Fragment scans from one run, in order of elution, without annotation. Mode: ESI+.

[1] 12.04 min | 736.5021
736.5025 100
734.4853 16
734.9886 11
309.2792 7
310.2860 2

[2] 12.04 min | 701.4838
701.4819 100
699.4662 17
309.2800 8
699.9628 7
698.9493 4
698.4464 4

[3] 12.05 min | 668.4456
668.4465 100
311.2910 4
309.2737 2

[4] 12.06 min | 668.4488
668.4466 100
309.2796 4
311.2930 3
666.4541 1
666.6437 1
283.2608 1

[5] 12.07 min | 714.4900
714.4899 100
712.4728 13
712.9770 9
309.2776 6
310.2807 2
711.5827 1

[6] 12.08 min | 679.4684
679.4695 100
677.4538 13
677.9534 8
615.4976 7

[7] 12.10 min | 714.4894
714.4894 100
712.9764 13
712.4733 12
309.2784 11
711.5750 4

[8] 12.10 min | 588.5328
588.5339 100
587.5450 3

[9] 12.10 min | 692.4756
692.4775 100
690.4597 10
690.9603 7
309.2748 4
311.2902 2
310.2791 2

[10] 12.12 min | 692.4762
692.4758 100
690.4627 9
690.9622 6
309.2770 5
310.2799 1

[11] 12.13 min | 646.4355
646.4359 100
643.5241 4

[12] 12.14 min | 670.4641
670.4632 100
668.4495 9
668.9481 5
309.2779 3
667.5570 2
668.5549 1
311.2923 1
668.6107 1

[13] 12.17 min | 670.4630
670.4637 100
668.4495 5
668.9489 4
309.2773 3
667.5455 2
668.5428 1
311.2975 1
310.2764 1

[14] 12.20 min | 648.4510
648.4503 100
646.4332 4
309.2809 2

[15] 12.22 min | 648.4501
648.4506 100
646.4365 4
646.9352 3

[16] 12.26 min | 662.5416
662.5416 100
383.3140 30
523.4713 23
405.3009 18
411.3499 16
545.4554 15
495.2669 15
99.0809 13
551.3269 12
433.3338 11

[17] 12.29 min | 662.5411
662.5410 100
383.3161 26
495.2644 25
405.2939 21
524.4733 21
411.3384 16
523.4633 13
433.3172 11
551.3325 10
545.4551 10
607.4003 10

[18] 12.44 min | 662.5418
662.5432 100
383.3145 36
551.5035 34
405.2994 27
573.4854 11
384.3222 10
377.2628 10
239.2407 9
355.2839 8
552.4945 7
311.3014 6
406.3016 6
574.4857 6
411.3425 5
551.3305 5

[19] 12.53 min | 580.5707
264.2677 100
265.2719 17
282.2804 17
252.2701 14
278.2830 6
578.6551 5
283.2799 4

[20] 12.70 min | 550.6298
550.6289 100
298.3474 4

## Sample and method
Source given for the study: food metagenome
MS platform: maXis
Preparation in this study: Standard ethanol extraction of food; C18 reversed-phase UHPLC; Bruker maXis Impact qTOF, positive polarity LC-MS/MS.
Method: C18 UHPLC, positive mode, maXis Impact
Material: Primo Taglio Roasted Turkey Breast
Extract: ethanol
Title: GFOP - Food - plate25 complex mixed
Repository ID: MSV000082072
